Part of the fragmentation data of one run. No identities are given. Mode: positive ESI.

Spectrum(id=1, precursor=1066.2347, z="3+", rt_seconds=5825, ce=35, mz=[934.247, 991.051, 999.880, 1015.503, 1046.883, 1049.713, 1067.965, 1068.981, 1127.830, 1221.545], I=[613, 643, 609, 558, 687, 622, 999, 618, 650, 712])

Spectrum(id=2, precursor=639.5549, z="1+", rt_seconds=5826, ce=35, mz=[389.341, 407.062, 579.508, 580.333, 607.271, 610.306, 611.474, 621.502, 622.531, 624.328], I=[440, 229, 765, 209, 163, 203, 181, 999, 206, 210])

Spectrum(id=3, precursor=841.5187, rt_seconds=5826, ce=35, mz=[499.703, 529.573, 533.410, 549.466, 697.629, 715.602, 743.463, 804.717, 822.683, 823.595], I=[102, 80, 577, 397, 137, 102, 179, 105, 310, 999])

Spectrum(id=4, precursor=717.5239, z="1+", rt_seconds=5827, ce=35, mz=[407.316, 546.348, 550.916, 583.451, 672.666, 673.826, 682.573, 699.639, 700.673, 701.701], I=[139, 166, 134, 999, 143, 166, 138, 760, 595, 135])

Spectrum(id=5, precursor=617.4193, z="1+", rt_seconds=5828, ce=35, mz=[181.058, 221.188, 391.239, 431.465, 445.355, 525.564, 559.347, 581.488, 598.409, 599.512], I=[62, 90, 80, 127, 67, 95, 174, 105, 378, 999])

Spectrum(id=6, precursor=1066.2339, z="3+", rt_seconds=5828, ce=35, mz=[593.398, 835.447, 934.794, 1000.332, 1075.050, 1129.029, 1200.560, 1331.671, 1357.303, 1463.055], I=[509, 532, 999, 673, 416, 561, 838, 817, 415, 621])

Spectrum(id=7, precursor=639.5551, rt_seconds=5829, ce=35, mz=[387.162, 389.375, 406.955, 579.407, 580.334, 581.558, 611.564, 621.449, 622.389, 624.389], I=[132, 462, 240, 620, 213, 133, 322, 999, 213, 195])

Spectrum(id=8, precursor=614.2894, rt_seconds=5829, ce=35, mz=[357.190, 379.209, 415.331, 539.482, 567.786, 568.458, 569.461, 595.444, 596.518, 597.414], I=[94, 121, 265, 95, 159, 481, 167, 999, 462, 473])

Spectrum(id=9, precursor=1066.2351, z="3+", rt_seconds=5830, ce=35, mz=[645.809, 653.475, 671.611, 826.225, 936.384, 955.818, 1002.281, 1034.332, 1047.522, 1050.328], I=[911, 468, 525, 478, 999, 467, 680, 727, 767, 653])

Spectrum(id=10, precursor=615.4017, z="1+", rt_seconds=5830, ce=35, mz=[247.122, 299.246, 391.175, 431.303, 524.504, 559.564, 580.928, 581.679, 598.491, 599.482], I=[91, 113, 104, 125, 101, 142, 143, 82, 226, 999])

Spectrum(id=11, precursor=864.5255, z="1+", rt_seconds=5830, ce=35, mz=[707.723, 723.484, 743.219, 749.196, 803.921, 805.582, 832.704, 845.604, 846.423, 847.328], I=[249, 523, 254, 209, 275, 262, 240, 571, 577, 999])

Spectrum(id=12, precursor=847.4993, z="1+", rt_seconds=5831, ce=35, mz=[320.103, 553.590, 569.494, 594.726, 703.937, 789.441, 803.394, 811.013, 828.839, 829.532], I=[309, 339, 417, 304, 313, 613, 523, 351, 999, 342])

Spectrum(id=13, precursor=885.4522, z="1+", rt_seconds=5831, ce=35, mz=[557.582, 700.086, 721.423, 750.715, 773.567, 827.412, 840.230, 848.588, 866.768, 867.648], I=[138, 69, 999, 78, 70, 79, 78, 74, 117, 207])

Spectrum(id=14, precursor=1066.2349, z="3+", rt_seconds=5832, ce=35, mz=[333.141, 387.431, 753.700, 785.821, 963.744, 990.718, 1020.005, 1030.536, 1047.584, 1048.572], I=[872, 816, 562, 548, 592, 876, 841, 683, 998, 999])

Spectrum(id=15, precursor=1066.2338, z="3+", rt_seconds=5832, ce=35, mz=[384.605, 814.546, 885.407, 978.392, 1005.474, 1010.177, 1020.144, 1021.034, 1047.802, 1048.843], I=[247, 278, 294, 235, 251, 244, 278, 364, 202, 999])

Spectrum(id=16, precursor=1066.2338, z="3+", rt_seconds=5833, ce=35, mz=[489.490, 549.352, 761.935, 848.578, 1003.015, 1016.413, 1048.851, 1067.773, 1128.300, 1155.449], I=[301, 394, 343, 347, 625, 515, 830, 999, 518, 457])

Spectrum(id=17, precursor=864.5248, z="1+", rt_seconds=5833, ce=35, mz=[485.302, 555.025, 683.224, 699.458, 729.476, 802.760, 819.232, 845.524, 846.422, 847.288], I=[239, 200, 301, 199, 303, 247, 325, 865, 573, 999])

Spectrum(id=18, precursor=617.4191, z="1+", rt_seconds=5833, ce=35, mz=[221.193, 273.310, 364.419, 391.414, 431.438, 524.271, 525.553, 581.592, 598.526, 599.515], I=[127, 120, 119, 109, 186, 193, 167, 207, 602, 999])

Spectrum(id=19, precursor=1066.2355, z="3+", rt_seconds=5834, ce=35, mz=[713.798, 753.393, 796.649, 812.730, 815.846, 868.766, 878.602, 994.947, 1048.971, 1068.008], I=[392, 364, 364, 521, 759, 506, 595, 448, 999, 885])

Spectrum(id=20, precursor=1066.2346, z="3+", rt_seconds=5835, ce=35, mz=[564.435, 722.030, 745.526, 794.000, 840.299, 936.857, 1010.478, 1014.100, 1036.820, 1047.535], I=[587, 510, 999, 625, 598, 659, 778, 551, 447, 540])

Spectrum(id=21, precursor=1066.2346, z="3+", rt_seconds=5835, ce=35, mz=[643.261, 682.856, 706.170, 775.683, 816.230, 884.672, 950.815, 1004.759, 1048.929, 1049.831], I=[582, 575, 405, 437, 399, 463, 379, 701, 999, 365])

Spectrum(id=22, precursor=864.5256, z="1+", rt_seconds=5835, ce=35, mz=[533.587, 591.231, 701.212, 729.998, 743.579, 817.803, 823.362, 845.742, 846.650, 847.515], I=[333, 270, 219, 350, 357, 389, 216, 372, 377, 999])

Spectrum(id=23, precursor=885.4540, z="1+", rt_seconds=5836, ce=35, mz=[557.214, 685.270, 712.462, 721.460, 744.798, 750.494, 825.524, 839.594, 866.827, 867.670], I=[67, 70, 50, 999, 49, 50, 74, 80, 282, 113])

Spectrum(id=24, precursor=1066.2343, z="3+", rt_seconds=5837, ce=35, mz=[360.279, 658.946, 695.379, 705.480, 787.961, 904.868, 967.016, 1035.377, 1048.802, 1049.993], I=[344, 200, 386, 343, 214, 252, 352, 302, 999, 213])

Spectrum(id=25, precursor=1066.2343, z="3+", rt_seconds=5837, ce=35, mz=[655.347, 677.624, 811.857, 898.028, 934.753, 951.204, 1015.448, 1049.141, 1049.892, 1331.395], I=[647, 764, 479, 860, 689, 481, 846, 796, 556, 999])

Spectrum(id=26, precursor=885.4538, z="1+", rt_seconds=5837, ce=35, mz=[557.662, 573.138, 721.509, 750.717, 751.464, 796.605, 825.985, 841.489, 866.560, 867.509], I=[68, 61, 999, 42, 40, 40, 43, 46, 83, 82])

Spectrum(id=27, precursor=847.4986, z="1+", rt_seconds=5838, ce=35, mz=[529.810, 535.806, 537.209, 568.275, 775.534, 789.501, 802.867, 816.440, 828.324, 829.633], I=[273, 290, 425, 291, 271, 316, 376, 309, 357, 999])

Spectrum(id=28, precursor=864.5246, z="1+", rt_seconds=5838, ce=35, mz=[665.153, 679.375, 683.115, 723.732, 743.104, 743.947, 829.307, 846.600, 847.274, 848.263], I=[63, 72, 646, 89, 95, 90, 134, 296, 999, 252])

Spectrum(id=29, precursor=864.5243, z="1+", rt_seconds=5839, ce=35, mz=[501.521, 679.399, 683.245, 723.460, 743.109, 744.297, 821.637, 828.999, 846.606, 847.512], I=[61, 35, 284, 82, 142, 45, 57, 50, 233, 999])

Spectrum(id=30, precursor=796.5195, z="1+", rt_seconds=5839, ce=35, mz=[468.314, 505.034, 622.798, 716.749, 733.937, 735.333, 768.307, 777.748, 778.743, 779.511], I=[145, 194, 180, 156, 488, 320, 204, 303, 999, 166])

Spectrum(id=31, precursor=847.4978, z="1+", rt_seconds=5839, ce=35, mz=[551.558, 567.429, 643.492, 684.433, 787.802, 801.730, 810.831, 811.789, 828.580, 829.505], I=[191, 196, 204, 245, 333, 480, 219, 252, 451, 999])

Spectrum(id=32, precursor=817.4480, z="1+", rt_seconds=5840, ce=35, mz=[321.216, 493.406, 507.311, 539.496, 567.404, 655.779, 731.514, 773.752, 798.630, 799.542], I=[297, 555, 885, 576, 589, 234, 269, 202, 296, 999])

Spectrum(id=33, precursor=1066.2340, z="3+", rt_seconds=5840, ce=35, mz=[624.321, 649.364, 747.535, 776.517, 803.356, 809.647, 900.314, 902.632, 935.184, 1047.722], I=[421, 895, 423, 941, 437, 401, 542, 406, 607, 999])

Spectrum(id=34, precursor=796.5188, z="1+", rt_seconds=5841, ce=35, mz=[341.694, 424.515, 467.260, 623.368, 632.842, 733.884, 734.550, 735.160, 735.778, 778.433], I=[270, 228, 276, 216, 254, 577, 771, 254, 202, 999])

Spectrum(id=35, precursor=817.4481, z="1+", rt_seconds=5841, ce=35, mz=[491.462, 492.429, 493.378, 507.235, 523.331, 539.258, 567.386, 772.230, 798.678, 799.641], I=[427, 183, 364, 999, 222, 595, 748, 195, 384, 501])

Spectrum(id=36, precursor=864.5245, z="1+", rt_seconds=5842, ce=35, mz=[329.129, 683.295, 723.479, 743.297, 744.297, 805.715, 828.983, 829.752, 847.324, 848.357], I=[57, 277, 67, 190, 72, 51, 75, 51, 999, 263])

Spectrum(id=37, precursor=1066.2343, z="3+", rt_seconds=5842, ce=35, mz=[446.599, 563.452, 573.345, 938.641, 973.518, 1005.510, 1008.084, 1020.243, 1021.915, 1047.787], I=[380, 399, 378, 584, 574, 929, 562, 478, 741, 999])

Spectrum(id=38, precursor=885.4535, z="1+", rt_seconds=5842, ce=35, mz=[557.480, 560.747, 573.583, 701.638, 721.463, 722.452, 840.203, 855.720, 867.545, 868.677], I=[90, 34, 39, 75, 999, 362, 34, 46, 114, 49])

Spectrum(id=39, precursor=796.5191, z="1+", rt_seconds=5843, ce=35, mz=[354.289, 468.321, 519.394, 610.013, 633.489, 692.389, 734.526, 752.682, 778.271, 779.192], I=[305, 282, 289, 411, 529, 304, 813, 293, 999, 335])

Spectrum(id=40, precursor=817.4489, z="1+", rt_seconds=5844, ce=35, mz=[491.453, 492.407, 493.534, 507.416, 539.470, 565.599, 567.410, 745.640, 798.751, 799.673], I=[452, 501, 484, 999, 482, 414, 686, 342, 421, 689])

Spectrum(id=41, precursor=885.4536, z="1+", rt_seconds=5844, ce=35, mz=[721.447, 722.553, 751.610, 756.153, 771.480, 799.600, 841.654, 849.729, 867.639, 868.782], I=[999, 617, 75, 44, 55, 45, 70, 70, 351, 54])

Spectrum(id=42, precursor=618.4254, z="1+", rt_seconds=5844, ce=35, mz=[181.095, 221.154, 431.352, 525.494, 559.608, 561.569, 581.409, 582.546, 599.513, 600.496], I=[78, 127, 102, 118, 92, 412, 172, 173, 999, 386])

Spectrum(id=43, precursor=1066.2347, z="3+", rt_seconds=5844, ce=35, mz=[553.190, 677.480, 715.457, 801.350, 849.450, 896.154, 920.712, 998.590, 1030.202, 1047.660], I=[408, 319, 318, 293, 608, 373, 385, 374, 515, 999])

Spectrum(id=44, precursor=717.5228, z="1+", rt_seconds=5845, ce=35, mz=[423.100, 467.447, 491.426, 559.725, 591.415, 604.602, 605.626, 659.444, 698.886, 699.708], I=[227, 258, 670, 173, 419, 182, 259, 235, 650, 999])

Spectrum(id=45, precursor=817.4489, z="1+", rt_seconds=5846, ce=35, mz=[492.215, 493.419, 507.212, 520.490, 535.362, 539.420, 567.278, 743.232, 799.598, 800.549], I=[164, 292, 999, 134, 178, 314, 717, 132, 590, 324])

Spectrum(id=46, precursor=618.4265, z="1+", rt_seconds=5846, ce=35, mz=[209.112, 221.184, 287.329, 431.344, 525.385, 561.496, 581.371, 582.458, 599.499, 600.480], I=[105, 206, 98, 178, 168, 449, 259, 118, 999, 512])

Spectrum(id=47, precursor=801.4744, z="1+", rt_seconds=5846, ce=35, mz=[333.369, 491.419, 551.377, 703.504], I=[70, 999, 366, 70])

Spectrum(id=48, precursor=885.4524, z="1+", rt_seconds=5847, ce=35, mz=[567.439, 699.749, 721.441, 722.580, 751.376, 841.276, 842.618, 849.714, 867.623, 868.706], I=[61, 65, 999, 356, 65, 129, 61, 66, 251, 154])

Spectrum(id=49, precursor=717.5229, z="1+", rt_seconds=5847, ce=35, mz=[407.290, 460.871, 491.415, 517.361, 591.500, 661.218, 672.500, 681.520, 698.889, 699.690], I=[404, 161, 598, 193, 217, 176, 157, 159, 728, 999])

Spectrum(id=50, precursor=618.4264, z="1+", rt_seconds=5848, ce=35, mz=[221.261, 365.334, 391.399, 431.357, 525.405, 561.571, 581.413, 582.490, 599.489, 600.470], I=[159, 120, 97, 111, 127, 300, 276, 186, 999, 438])

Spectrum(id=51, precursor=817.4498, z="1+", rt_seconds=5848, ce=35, mz=[321.258, 493.436, 507.326, 508.243, 539.452, 567.318, 745.534, 758.483, 799.804, 800.704], I=[224, 219, 999, 274, 442, 703, 277, 248, 669, 257])

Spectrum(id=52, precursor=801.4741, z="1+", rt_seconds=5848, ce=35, mz=[333.335, 491.347, 551.367, 639.515, 703.518, 729.678], I=[103, 999, 375, 43, 49, 40])

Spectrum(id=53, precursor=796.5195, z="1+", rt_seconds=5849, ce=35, mz=[498.776, 519.347, 578.378, 623.361, 735.445, 739.268, 740.437, 769.758, 778.845, 779.562], I=[195, 999, 215, 903, 263, 199, 201, 261, 473, 819])

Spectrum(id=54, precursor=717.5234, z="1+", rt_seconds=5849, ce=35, mz=[467.419, 491.437, 545.519, 559.431, 583.562, 589.426, 605.441, 681.672, 685.318, 699.403], I=[199, 637, 172, 205, 199, 330, 408, 280, 156, 999])

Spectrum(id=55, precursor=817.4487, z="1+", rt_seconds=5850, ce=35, mz=[507.287, 508.228, 539.266, 565.487, 567.387, 568.298, 731.251, 745.373, 799.666, 800.473], I=[999, 356, 619, 320, 830, 278, 242, 308, 653, 482])

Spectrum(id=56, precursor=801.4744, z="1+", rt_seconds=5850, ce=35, mz=[333.254, 491.359, 551.480, 703.544, 729.565, 783.640], I=[73, 999, 382, 53, 32, 36])

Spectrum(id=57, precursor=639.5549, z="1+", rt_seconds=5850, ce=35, mz=[369.295, 387.173, 389.380, 406.907, 579.346, 581.448, 597.572, 611.431, 620.825, 621.534], I=[139, 237, 834, 454, 271, 316, 143, 201, 289, 999])

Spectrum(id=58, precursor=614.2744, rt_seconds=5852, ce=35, mz=[363.351, 415.307, 521.139, 525.452, 539.157, 554.353, 578.558, 595.427, 596.550, 597.405], I=[149, 631, 230, 199, 157, 176, 145, 999, 624, 392])

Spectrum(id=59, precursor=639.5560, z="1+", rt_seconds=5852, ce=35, mz=[369.190, 386.885, 389.407, 406.825, 579.393, 581.451, 597.310, 611.516, 621.402, 622.445], I=[145, 180, 534, 301, 192, 165, 124, 210, 999, 114])

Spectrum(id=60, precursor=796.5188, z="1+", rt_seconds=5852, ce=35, mz=[503.303, 519.353, 601.713, 623.550, 633.397, 665.589, 735.307, 761.609, 778.867, 779.696], I=[225, 999, 274, 636, 483, 221, 261, 255, 327, 840])

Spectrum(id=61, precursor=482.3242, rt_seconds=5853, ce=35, mz=[421.241, 451.188, 464.281, 465.253], I=[89, 34, 999, 162])

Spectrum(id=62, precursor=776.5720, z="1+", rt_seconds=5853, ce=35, mz=[265.148, 300.912, 441.364, 512.548, 591.530, 614.676, 635.659, 744.365, 758.745, 759.514], I=[63, 101, 82, 53, 125, 60, 72, 117, 394, 999])

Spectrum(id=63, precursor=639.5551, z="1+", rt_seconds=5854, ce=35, mz=[371.424, 387.129, 388.429, 389.335, 406.817, 579.449, 581.545, 611.749, 620.774, 621.585], I=[170, 309, 93, 731, 415, 170, 177, 189, 364, 999])

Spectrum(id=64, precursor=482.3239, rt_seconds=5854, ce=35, mz=[310.330, 341.379, 421.246, 451.305, 464.209, 465.301], I=[33, 648, 37, 60, 999, 176])

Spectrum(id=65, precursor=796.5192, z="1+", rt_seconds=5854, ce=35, mz=[469.469, 515.186, 519.334, 623.587, 633.638, 735.396, 751.317, 761.388, 778.650, 779.412], I=[209, 254, 972, 176, 219, 999, 255, 251, 440, 589])

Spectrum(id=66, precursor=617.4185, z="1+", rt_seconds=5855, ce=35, mz=[221.123, 233.260, 237.086, 431.227, 524.352, 559.611, 580.794, 581.433, 598.590, 599.517], I=[201, 94, 90, 107, 176, 92, 134, 191, 691, 999])

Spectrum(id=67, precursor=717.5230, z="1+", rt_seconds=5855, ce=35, mz=[287.336, 386.054, 491.501, 505.189, 531.553, 583.405, 617.414, 677.550, 699.627, 700.742], I=[134, 132, 130, 156, 129, 999, 109, 170, 659, 886])

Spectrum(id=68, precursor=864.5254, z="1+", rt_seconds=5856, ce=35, mz=[329.241, 477.284, 679.371, 728.799, 729.641, 742.877, 743.609, 845.599, 847.053, 847.690], I=[154, 182, 159, 162, 347, 137, 632, 571, 999, 910])

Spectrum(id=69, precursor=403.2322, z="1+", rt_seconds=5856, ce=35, mz=[268.848, 273.013, 283.266, 318.311, 319.280, 328.902, 361.024, 385.288], I=[47, 129, 34, 74, 273, 999, 106, 49])

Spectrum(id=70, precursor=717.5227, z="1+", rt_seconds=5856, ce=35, mz=[209.080, 407.368, 439.316, 583.466, 584.377, 604.648, 672.551, 677.402, 699.584, 700.595], I=[194, 243, 226, 907, 437, 287, 239, 335, 974, 999])

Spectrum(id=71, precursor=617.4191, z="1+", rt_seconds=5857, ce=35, mz=[287.320, 431.278, 524.415, 525.492, 559.519, 563.561, 580.345, 581.352, 598.564, 599.490], I=[97, 106, 164, 223, 93, 83, 84, 242, 564, 999])

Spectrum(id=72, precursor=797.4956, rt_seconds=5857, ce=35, mz=[427.262, 519.421, 623.371, 633.484, 735.339, 736.735, 761.422, 762.216, 778.452, 779.509], I=[121, 999, 114, 297, 257, 156, 186, 125, 252, 303])

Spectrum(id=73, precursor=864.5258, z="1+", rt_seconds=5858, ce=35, mz=[329.174, 353.110, 477.349, 507.463, 639.193, 679.135, 683.464, 743.354, 846.596, 847.355], I=[78, 83, 94, 100, 119, 71, 194, 441, 126, 999])

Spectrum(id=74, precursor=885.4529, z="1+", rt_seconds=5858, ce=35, mz=[435.439, 557.421, 575.569, 593.533, 721.536, 750.177, 781.599, 825.322, 866.523, 867.615], I=[193, 128, 171, 144, 999, 143, 137, 136, 630, 331])

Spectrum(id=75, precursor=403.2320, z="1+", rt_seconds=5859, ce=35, mz=[212.971, 268.883, 272.901, 318.249, 319.175, 328.873, 361.020, 385.272], I=[32, 52, 121, 41, 208, 999, 105, 46])

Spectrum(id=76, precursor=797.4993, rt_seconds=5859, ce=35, mz=[518.877, 519.530, 520.336, 583.512, 609.393, 633.670, 735.163, 769.499, 778.616, 779.572], I=[98, 999, 91, 85, 119, 227, 435, 94, 328, 622])

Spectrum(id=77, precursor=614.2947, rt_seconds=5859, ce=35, mz=[327.300, 355.109, 356.366, 359.175, 415.226, 553.518, 567.329, 595.515, 596.635, 597.534], I=[143, 130, 139, 140, 260, 162, 127, 999, 325, 259])

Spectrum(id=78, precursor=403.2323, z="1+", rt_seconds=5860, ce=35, mz=[268.736, 272.835, 283.221, 318.201, 319.250, 328.879, 361.005, 385.285], I=[60, 123, 31, 47, 156, 999, 126, 42])

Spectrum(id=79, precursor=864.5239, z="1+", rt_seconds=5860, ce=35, mz=[329.204, 639.278, 665.036, 683.362, 729.212, 743.229, 828.920, 845.743, 846.700, 847.516], I=[166, 126, 105, 229, 192, 772, 184, 314, 545, 999])

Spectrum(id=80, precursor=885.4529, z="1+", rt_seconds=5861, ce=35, mz=[462.519, 559.491, 721.530, 759.621, 827.685, 839.408, 848.528, 849.580, 866.522, 867.688], I=[176, 218, 999, 197, 199, 240, 187, 192, 541, 576])

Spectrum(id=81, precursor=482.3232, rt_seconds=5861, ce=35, mz=[297.109, 341.422, 419.013, 421.272, 463.715, 464.345, 465.267], I=[42, 868, 39, 81, 314, 999, 509])

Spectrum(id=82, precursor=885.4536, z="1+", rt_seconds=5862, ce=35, mz=[557.629, 721.518, 749.823, 773.780, 838.386, 839.554, 841.007, 848.699, 866.681, 867.598], I=[81, 999, 77, 69, 67, 92, 69, 67, 318, 211])

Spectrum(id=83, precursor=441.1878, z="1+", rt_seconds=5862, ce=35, mz=[301.202, 315.079, 329.267, 367.075, 367.873, 381.301, 383.199, 385.832, 422.334, 423.337], I=[158, 162, 139, 286, 223, 147, 183, 126, 514, 999])

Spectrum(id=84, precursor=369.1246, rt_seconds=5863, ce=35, mz=[165.036, 166.003, 179.038, 181.010, 189.066, 243.032, 256.166, 261.061, 327.053, 351.191], I=[263, 377, 107, 169, 123, 999, 476, 759, 125, 292])

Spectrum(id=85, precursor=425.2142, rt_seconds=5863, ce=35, mz=[281.251, 365.245, 369.177, 407.366], I=[85, 999, 49, 53])

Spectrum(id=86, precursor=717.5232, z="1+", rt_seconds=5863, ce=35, mz=[355.354, 467.411, 491.444, 583.384, 584.202, 585.345, 604.397, 658.581, 699.611, 700.633], I=[274, 281, 280, 999, 289, 342, 283, 243, 627, 434])

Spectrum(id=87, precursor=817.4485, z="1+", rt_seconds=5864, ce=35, mz=[329.091, 491.354, 492.437, 507.294, 566.393, 567.320, 745.495, 759.163, 798.485, 799.487], I=[175, 177, 423, 882, 201, 466, 183, 195, 478, 999])

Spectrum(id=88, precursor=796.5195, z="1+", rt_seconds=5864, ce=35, mz=[341.298, 358.669, 519.519, 607.350, 613.475, 734.455, 735.230, 750.593, 777.268, 778.480], I=[128, 124, 946, 148, 138, 999, 335, 156, 216, 662])

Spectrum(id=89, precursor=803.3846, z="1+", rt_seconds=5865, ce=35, mz=[271.120, 333.271, 491.358, 492.360, 493.417, 551.358, 552.449, 671.314, 704.471, 784.524], I=[999, 54, 599, 849, 131, 181, 303, 556, 105, 69])

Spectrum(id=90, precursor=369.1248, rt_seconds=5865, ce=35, mz=[165.038, 166.019, 181.066, 189.033, 243.038, 256.121, 261.045, 279.154, 327.176, 351.263], I=[284, 417, 202, 134, 999, 476, 820, 168, 129, 267])

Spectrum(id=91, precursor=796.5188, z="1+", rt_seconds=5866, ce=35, mz=[301.187, 467.422, 491.187, 519.502, 632.546, 716.661, 734.335, 737.445, 777.463, 778.636], I=[288, 306, 275, 999, 376, 320, 921, 271, 443, 386])

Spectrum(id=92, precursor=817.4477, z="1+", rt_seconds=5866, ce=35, mz=[492.497, 507.263, 539.335, 565.428, 567.405, 718.924, 773.888, 781.370, 798.672, 799.586], I=[171, 999, 440, 156, 957, 228, 176, 167, 532, 706])

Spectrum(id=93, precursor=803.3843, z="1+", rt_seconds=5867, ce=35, mz=[271.048, 491.358, 492.372, 493.326, 551.453, 552.384, 653.356, 671.328, 704.556, 785.684], I=[999, 447, 534, 109, 105, 142, 60, 595, 94, 54])

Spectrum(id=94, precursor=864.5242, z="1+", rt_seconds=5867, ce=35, mz=[501.544, 519.438, 647.446, 664.946, 683.185, 743.362, 744.471, 829.359, 846.805, 847.568], I=[71, 128, 66, 64, 468, 188, 66, 123, 332, 999])

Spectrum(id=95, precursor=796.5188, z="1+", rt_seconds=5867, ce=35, mz=[301.168, 467.293, 519.425, 633.557, 735.445, 737.540, 751.509, 778.306, 779.119, 779.762], I=[137, 64, 999, 82, 75, 65, 75, 137, 156, 190])

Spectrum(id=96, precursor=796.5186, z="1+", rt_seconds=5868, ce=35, mz=[301.295, 349.351, 519.413, 632.339, 733.904, 734.535, 737.047, 750.523, 777.633, 778.461], I=[159, 121, 736, 167, 168, 999, 187, 147, 366, 610])

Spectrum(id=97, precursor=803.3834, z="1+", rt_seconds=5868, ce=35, mz=[271.047, 491.413, 492.365, 493.389, 551.443, 552.365, 553.413, 671.285, 704.662, 784.547], I=[999, 561, 665, 130, 140, 252, 70, 659, 120, 72])

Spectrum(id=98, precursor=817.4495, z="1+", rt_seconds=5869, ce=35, mz=[321.254, 507.321, 539.258, 565.750, 567.323, 686.927, 703.369, 719.389, 798.621, 799.609], I=[134, 999, 494, 122, 458, 150, 128, 157, 464, 298])

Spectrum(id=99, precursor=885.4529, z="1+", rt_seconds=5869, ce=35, mz=[573.424, 714.895, 721.410, 722.484, 759.376, 760.445, 773.737, 823.768, 867.559, 868.732], I=[34, 43, 999, 348, 31, 39, 46, 32, 105, 93])

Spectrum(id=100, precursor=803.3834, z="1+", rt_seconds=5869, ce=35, mz=[271.106, 272.094, 491.424, 492.412, 493.366, 553.414, 653.343, 654.289, 671.292, 672.424], I=[999, 144, 53, 113, 129, 33, 41, 38, 418, 213])

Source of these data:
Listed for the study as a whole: Petroselinum crispum, blank sample
MS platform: LTQ-FT (Thermo Fisher Scientific)
Run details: tissue: shoot; cultivar: Paramount; treatment: cultivation shelf grown; organism: Petroselinum crispum
Title: LC-MS analysis of parsley
